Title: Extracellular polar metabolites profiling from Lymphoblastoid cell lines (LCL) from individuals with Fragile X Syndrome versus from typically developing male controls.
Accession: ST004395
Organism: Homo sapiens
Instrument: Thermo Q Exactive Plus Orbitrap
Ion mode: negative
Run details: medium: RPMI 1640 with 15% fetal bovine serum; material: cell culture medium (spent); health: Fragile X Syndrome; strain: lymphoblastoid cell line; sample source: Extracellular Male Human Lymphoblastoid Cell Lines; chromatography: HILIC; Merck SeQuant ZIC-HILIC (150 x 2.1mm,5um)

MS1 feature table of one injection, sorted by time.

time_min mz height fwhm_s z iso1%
8.82 577.234 6.7e4 11 3 92
8.82 176.071 5.5e4 45 - -
8.82 97.057 5.5e4 17 - -
8.82 191.986 4.5e4 7 - -
8.82 224.023 4.5e4 10 - -
8.82 198.957 4.3e4 13 - -
8.84 163.062 4.2e5 6 - -
8.84 130.040 3.2e5 6 - -
8.84 107.024 3.1e5 6 - -
8.84 162.066 2.1e5 6 - -
8.84 146.036 1.7e5 17 - -
8.84 177.077 1.7e5 6 - -
8.84 72.008 1.1e5 19 - -
8.84 214.073 9.7e4 4 - -
8.84 152.045 9.3e4 4 - -
8.84 150.030 9.3e4 4 - -
8.84 200.057 7.8e4 7 - -
8.84 200.093 7.7e4 4 - -
8.84 174.078 7.1e4 7 - -
8.84 132.019 6.4e4 6 - -
8.84 229.084 6.3e4 4 - -
8.84 72.992 5.1e4 25 - -
8.84 110.999 4.7e4 36 - -
8.84 336.001 4.6e4 9 - -
8.84 178.050 4.5e4 11 - -
8.84 234.099 4.3e4 4 - -
8.85 356.985 8.8e4 9 - -
8.85 336.999 5.9e4 9 1 8
8.87 301.065 4.0e5 9 1 9
8.87 111.008 1.6e5 19 - -
8.87 335.003 1.2e5 10 - -
8.87 132.024 1.0e5 7 - -
8.87 115.014 7.1e4 7 - -
8.87 151.050 6.7e4 9 - -
8.87 301.053 6.3e4 9 1 17
8.87 173.008 5.5e4 13 - -
8.87 113.925 5.0e4 13 - -
8.87 323.047 8.7e4 7 1 9
8.89 160.060 1.6e5 14 - -
8.89 274.973 1.6e5 13 - -
8.89 323.035 6.3e4 10 1 14
8.89 133.026 5.4e4 12 - -
8.89 190.017 4.4e4 29 - -
8.92 115.002 3.1e5 14 - -
8.92 125.964 1.8e5 12 - -
8.92 157.013 1.5e5 28 - -
8.92 144.975 6.8e4 10 - -
8.92 128.070 4.6e4 22 - -
8.92 169.954 4.5e4 7 - -
8.92 330.067 4.5e4 11 - -
8.94 98.023 4.3e5 10 1 7
8.94 287.050 3.4e5 10 1 8
8.94 207.955 2.0e5 14 - -
8.94 206.958 1.7e5 12 - -
8.94 212.013 1.4e5 12 - -
8.94 143.915 1.1e5 66 - -
8.94 232.955 9.1e4 9 - -
8.94 287.038 7.5e4 10 1 8
8.94 143.959 6.1e4 14 - -
8.94 196.909 4.9e4 41 - -
8.94 309.019 6.1e4 8 1 12
8.96 320.988 1.1e5 10 - -
8.96 112.015 1.0e5 16 - -
8.96 172.009 8.5e4 12 - -
8.96 322.983 5.6e4 7 - -
8.97 271.948 4.4e4 10 - -
8.99 154.011 2.9e5 13 - -
8.99 161.913 1.1e5 32 - -
8.99 316.890 8.5e4 17 1 19
8.99 342.970 8.0e4 8 - -
8.99 236.870 7.3e4 33 - -
8.99 91.930 6.3e4 75 - -
8.99 309.032 5.3e4 9 - -
9.01 74.992 1.8e5 10 - -
9.01 217.007 1.1e5 12 - -
9.01 194.004 6.8e4 13 - -
9.01 171.005 5.4e4 12 - -
9.01 160.892 4.4e4 22 - -
9.04 240.871 1.8e5 35 - -
9.04 119.024 1.2e5 6 - -
9.04 234.872 1.1e5 37 - -
9.04 225.089 1.0e5 9 - -
9.04 212.094 8.6e4 15 - -
9.04 211.073 8.4e4 15 - -
9.04 119.060 8.2e4 15 - -
9.04 239.105 6.0e4 4 1 5
9.04 132.899 5.6e4 26 - -
9.04 224.094 4.8e4 6 - -
9.04 98.966 4.4e4 42 - -
9.06 147.067 2.2e5 17 - -
9.06 237.871 1.4e5 33 - -
9.06 238.870 1.3e5 35 - -
9.06 133.040 1.3e5 15 - -
9.06 158.046 1.2e5 15 - -
9.06 190.073 1.1e5 15 - -
9.06 122.024 1.0e5 33 - -
9.06 183.067 1.0e5 15 - -
9.06 166.014 8.6e4 15 - -
9.06 200.093 8.5e4 15 - -
9.06 199.062 6.9e4 15 - -
9.06 239.871 6.8e4 38 - -
9.06 158.071 6.8e4 15 - -
9.06 133.059 6.6e4 16 - -
9.06 199.073 6.5e4 13 - -
9.06 146.054 5.6e4 16 - -
9.06 151.050 5.5e4 16 - -
9.06 191.093 5.4e4 17 - -
9.09 134.035 4.3e5 15 - -
9.09 171.067 4.1e5 16 1 10
9.09 121.051 3.9e5 15 - -
9.09 130.040 3.8e5 16 - -
9.09 260.023 3.8e5 15 1 12
9.09 159.067 3.5e5 15 - -
9.09 186.078 2.7e5 15 - -
9.09 93.008 2.1e5 15 - -
9.09 172.062 2.0e5 15 - -
9.09 198.078 1.9e5 16 - -
9.09 149.046 1.8e5 15 - -
9.09 160.051 1.8e5 15 - -
9.09 144.056 1.8e5 16 - -
9.09 189.077 1.8e5 17 - -
9.09 202.073 1.8e5 15 - -
9.09 146.071 1.5e5 16 - -
9.09 173.046 1.4e5 15 - -
9.09 216.089 1.3e5 15 - -
9.09 210.078 1.3e5 15 - -
9.09 116.024 1.3e5 15 - -
9.09 184.062 1.3e5 15 - -
9.09 201.078 1.3e5 15 - -
9.09 119.024 1.3e5 9 - -
9.09 213.089 1.2e5 16 - -
9.09 214.073 1.1e5 15 - -
9.09 228.089 1.1e5 6 - -
9.09 108.055 1.0e5 15 - -
9.09 164.046 1.0e5 17 - -
9.09 155.035 9.6e4 7 - -
9.09 174.078 9.5e4 15 - -
9.09 150.030 9.5e4 15 - -
9.09 96.055 8.9e4 16 - -
9.09 242.873 8.8e4 32 - -
9.09 174.066 8.7e4 15 - -
9.09 134.071 8.7e4 15 - -
9.09 196.062 8.7e4 15 - -
9.09 169.051 8.4e4 13 - -
9.09 158.035 8.1e4 10 - -
9.09 156.056 8.1e4 15 - -
9.09 191.057 7.7e4 19 - -
9.09 203.093 7.6e4 15 - -
9.09 204.088 7.5e4 16 - -
9.09 164.082 7.4e4 15 - -
9.09 142.040 7.1e4 13 - -
9.09 90.922 7.1e4 43 - -
9.09 176.045 7.0e4 12 - -
9.09 170.046 6.8e4 7 - -
9.09 178.061 6.6e4 16 - -
9.09 182.046 6.6e4 13 - -
9.09 237.089 6.6e4 8 - -
9.09 205.072 6.5e4 19 - -
9.09 240.089 6.2e4 3 - -
9.09 162.077 6.1e4 15 - -
9.09 243.100 6.0e4 10 - -
9.09 229.084 5.9e4 3 - -
9.09 255.100 5.9e4 14 - -
9.09 230.104 5.7e4 11 - -
9.09 223.073 5.6e4 3 - -
9.09 232.084 5.5e4 3 - -
9.09 165.077 5.4e4 15 - -
9.09 220.083 5.3e4 6 - -
9.09 118.932 5.3e4 35 - -
9.09 172.051 5.2e4 12 - -
9.09 176.057 5.0e4 12 - -
9.09 203.057 4.9e4 6 - -
9.09 132.019 4.6e4 16 - -
9.11 162.959 7.9e4 19 - -
9.11 165.018 6.2e4 20 - -
9.11 117.022 5.1e4 6 - -
9.13 146.965 2.8e5 17 - -
9.13 112.039 2.5e5 42 - -
9.13 96.976 1.5e5 9 - -
9.13 118.926 1.4e5 36 - -
9.13 180.957 8.2e4 17 - -
9.13 282.006 6.7e4 10 1 7
9.13 202.945 6.1e4 15 - -
9.13 162.892 5.3e4 41 - -
9.13 122.966 4.4e4 17 - -
9.14 274.105 2.3e5 12 1 15
9.16 99.007 3.9e5 13 - -
9.16 253.032 2.8e5 10 1 8
9.16 172.957 1.3e5 25 - -
9.16 216.944 9.6e4 12 - -
9.16 275.014 6.0e4 12 - -
9.16 140.964 5.2e4 23 - -
9.16 132.011 4.9e4 10 - -
9.16 264.946 4.8e4 16 - -
9.16 154.946 4.7e4 26 - -
9.18 196.902 1.4e5 51 - -
9.18 246.955 4.4e4 13 - -
9.21 178.902 1.4e5 68 - -
9.21 235.953 4.9e4 22 - -
9.21 140.045 4.8e4 7 - -
